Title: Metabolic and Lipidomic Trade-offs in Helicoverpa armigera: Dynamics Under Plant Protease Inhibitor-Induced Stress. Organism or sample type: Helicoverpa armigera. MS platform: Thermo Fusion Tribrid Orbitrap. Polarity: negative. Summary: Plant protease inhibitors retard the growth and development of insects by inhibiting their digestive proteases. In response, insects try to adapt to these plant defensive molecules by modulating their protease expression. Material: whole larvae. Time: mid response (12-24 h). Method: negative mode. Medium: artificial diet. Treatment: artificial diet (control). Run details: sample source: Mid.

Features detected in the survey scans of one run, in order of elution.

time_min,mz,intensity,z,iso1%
1.09,581.370,1.6e4,-,-
1.09,469.983,1.6e4,-,-
1.09,493.290,1.5e4,-,-
1.09,503.242,1.4e4,-,-
1.09,437.241,1.3e4,-,-
1.09,410.222,1.2e4,-,-
1.09,346.177,1.1e4,-,-
1.09,552.859,1.1e4,-,-
1.09,279.160,1.0e4,-,-
1.09,376.188,9.2e3,-,-
1.09,542.345,8.4e3,-,-
1.09,500.845,8.3e3,-,-
1.12,480.261,4.3e4,1,42
1.12,659.261,4.3e4,1,32
1.12,555.227,3.9e4,1,44
1.12,509.237,3.5e4,1,23
1.12,477.307,2.9e4,1,24
1.12,387.276,2.5e4,1,23
1.12,501.271,2.5e4,-,-
1.12,463.232,2.4e4,-,-
1.12,417.183,2.0e4,-,-
1.12,386.021,2.0e4,-,-
1.12,689.428,1.9e4,-,-
1.12,547.259,1.9e4,1,33
1.12,515.287,1.6e4,-,-
1.12,373.193,1.5e4,-,-
1.12,358.025,1.4e4,-,-
1.12,372.185,1.4e4,-,-
1.12,281.176,1.1e4,-,-
1.12,495.297,1.0e4,-,-
1.12,514.303,1.0e4,-,-
1.12,296.148,1.0e4,-,-
1.12,355.176,9.7e3,-,-
1.12,419.221,8.8e3,-,-
1.12,483.261,8.2e3,-,-
1.12,380.006,8.1e3,-,-
1.15,423.253,6.2e4,1,28
1.15,429.250,3.7e4,1,28
1.15,523.157,3.2e4,1,31
1.15,332.922,2.7e4,-,-
1.15,400.910,2.4e4,-,-
1.15,523.312,2.3e4,-,-
1.15,283.138,2.0e4,-,-
1.15,707.475,1.7e4,-,-
1.15,421.237,1.5e4,1,30
1.15,450.271,1.4e4,-,-
1.15,484.871,1.4e4,-,-
1.15,236.106,1.1e4,-,-
1.15,405.203,1.1e4,-,-
1.15,325.214,1.0e4,-,-
1.15,655.335,1.0e4,-,-
1.15,301.158,9.4e3,-,-
1.15,509.974,8.4e3,-,-
1.18,459.203,6.2e4,1,24
1.18,384.276,2.7e4,1,22
1.18,567.258,2.6e4,1,33
1.18,299.223,2.5e4,-,-
1.18,267.114,1.5e4,-,-
1.18,463.172,1.4e4,-,-
1.18,416.884,1.3e4,-,-
1.18,364.039,1.3e4,-,-
1.18,361.163,1.2e4,-,-
1.18,475.198,1.1e4,-,-
1.18,349.202,1.1e4,-,-
1.18,426.012,1.0e4,-,-
1.18,311.232,1.0e4,-,-
1.18,599.148,8.9e3,-,-
1.18,290.971,8.3e3,-,-
1.21,494.290,2.4e4,-,-
1.21,395.185,2.1e4,-,-
1.21,515.186,2.1e4,-,-
1.21,347.200,1.7e4,-,-
1.21,454.009,1.2e4,-,-
1.21,335.223,1.1e4,-,-
1.21,537.971,1.1e4,-,-
1.21,521.997,1.0e4,-,-
1.21,451.171,1.0e4,-,-
1.21,531.160,9.5e3,-,-
1.21,505.222,9.2e3,-,-
1.21,410.866,8.6e3,-,-
1.24,448.175,6.4e4,1,34
1.24,475.211,5.3e4,1,26
1.24,513.092,4.2e4,1,22
1.24,298.156,3.8e4,-,-
1.24,447.198,3.6e4,1,24
1.24,540.249,2.8e4,-,-
1.24,470.195,2.8e4,1,29
1.24,502.293,2.5e4,1,31
1.24,492.238,2.4e4,1,18
1.24,521.216,2.3e4,-,-
1.24,387.287,2.2e4,-,-
1.24,267.197,2.0e4,-,-
1.24,499.172,1.9e4,-,-
1.24,311.215,1.8e4,-,-
1.24,491.206,1.3e4,-,-
1.24,531.258,1.2e4,-,-
1.24,239.129,1.1e4,-,-
1.27,661.262,7.4e4,1,29
1.27,559.262,5.0e4,1,27
1.27,459.297,4.4e4,1,31
1.27,545.162,3.9e4,1,31
1.27,535.313,2.6e4,-,-
1.27,507.248,2.4e4,-,-
1.27,627.250,2.2e4,1,34
1.27,575.236,1.8e4,-,-
1.27,685.262,1.7e4,-,-
1.27,677.236,1.7e4,-,-
1.27,582.343,1.6e4,-,-
1.27,437.255,1.5e4,-,-
1.27,423.274,1.3e4,-,-
1.27,745.223,1.3e4,-,-
1.27,583.173,1.1e4,-,-
1.27,711.212,1.1e4,-,-
1.27,254.176,9.8e3,-,-
1.27,295.192,8.4e3,-,-
1.27,600.339,8.4e3,-,-
1.27,389.255,8.1e3,-,-
1.30,729.250,3.4e4,1,31
1.30,333.136,2.6e4,-,-
1.30,363.254,2.3e4,-,-
1.30,422.232,2.1e4,-,-
1.30,456.146,2.0e4,-,-
1.30,417.169,1.9e4,-,-
1.30,411.149,1.7e4,-,-
1.30,410.141,1.7e4,-,-
1.30,797.237,1.5e4,1,44
1.30,643.224,1.4e4,-,-
1.30,288.226,1.4e4,-,-
1.30,459.264,1.4e4,-,-
1.30,481.246,1.1e4,-,-
1.30,695.237,1.1e4,-,-
1.30,553.245,8.6e3,-,-
1.30,813.212,8.3e3,-,-
1.33,540.235,4.3e4,-,-
1.33,510.284,2.9e4,1,28
1.33,309.154,2.1e4,1,21
1.33,523.321,1.7e4,-,-
1.33,699.426,1.6e4,1,55
1.33,586.241,9.5e3,-,-
1.33,721.448,9.1e3,-,-
1.33,255.197,8.5e3,-,-
1.33,624.197,8.5e3,-,-
1.36,312.069,5.2e4,-,-
1.36,313.225,3.1e4,-,-
1.36,647.452,1.4e4,1,48
1.36,607.423,1.3e4,-,-
1.36,424.248,1.2e4,-,-
1.36,579.395,1.2e4,-,-
1.36,409.271,1.1e4,-,-
1.36,532.269,1.1e4,-,-
1.36,505.303,1.1e4,-,-
1.36,702.471,1.1e4,-,-
1.36,311.599,9.9e3,-,-
1.36,394.146,9.8e3,-,-
1.36,294.057,9.6e3,-,-
1.38,365.141,7.0e4,1,18
1.38,704.487,5.9e4,1,44
1.38,625.470,4.3e4,1,40
1.38,425.267,4.2e4,1,23
1.38,611.400,3.8e4,1,37
1.38,398.255,2.9e4,-,-
1.38,376.235,2.7e4,-,-
1.38,453.323,2.5e4,1,34
1.38,433.128,2.5e4,-,-
1.38,608.223,2.0e4,1,25
1.38,268.779,2.0e4,-,-
1.38,560.300,1.9e4,-,-
1.38,496.305,1.7e4,-,-
1.38,473.222,1.6e4,-,-
1.38,313.221,1.5e4,-,-
1.38,656.396,1.5e4,-,-
1.38,633.382,1.4e4,-,-
1.38,314.230,1.4e4,-,-
1.38,313.259,1.3e4,-,-
1.38,683.259,1.2e4,-,-
1.38,468.237,1.2e4,1,47
1.38,641.465,1.2e4,-,-
1.38,558.278,1.2e4,-,-
1.38,437.268,1.2e4,-,-
1.38,453.236,1.2e4,-,-
1.38,436.282,1.1e4,-,-
1.38,676.210,1.1e4,-,-
1.38,468.309,1.0e4,-,-
1.38,556.209,1.0e4,-,-
1.38,387.171,1.0e4,-,-
1.38,314.892,9.7e3,-,-
1.38,481.151,9.3e3,-,-
1.38,549.275,8.9e3,-,-
1.38,581.274,8.4e3,-,-
1.38,854.482,8.3e3,-,-
1.41,397.200,6.8e4,1,21
1.41,413.164,6.1e4,1,14
1.41,412.156,4.7e4,-,-
1.41,465.188,4.2e4,1,24
1.41,371.197,3.9e4,1,25
1.41,396.161,3.0e4,-,-
1.41,382.260,2.7e4,1,29
1.41,443.197,2.6e4,-,-
1.41,601.163,2.4e4,1,30
1.41,398.216,2.2e4,-,-
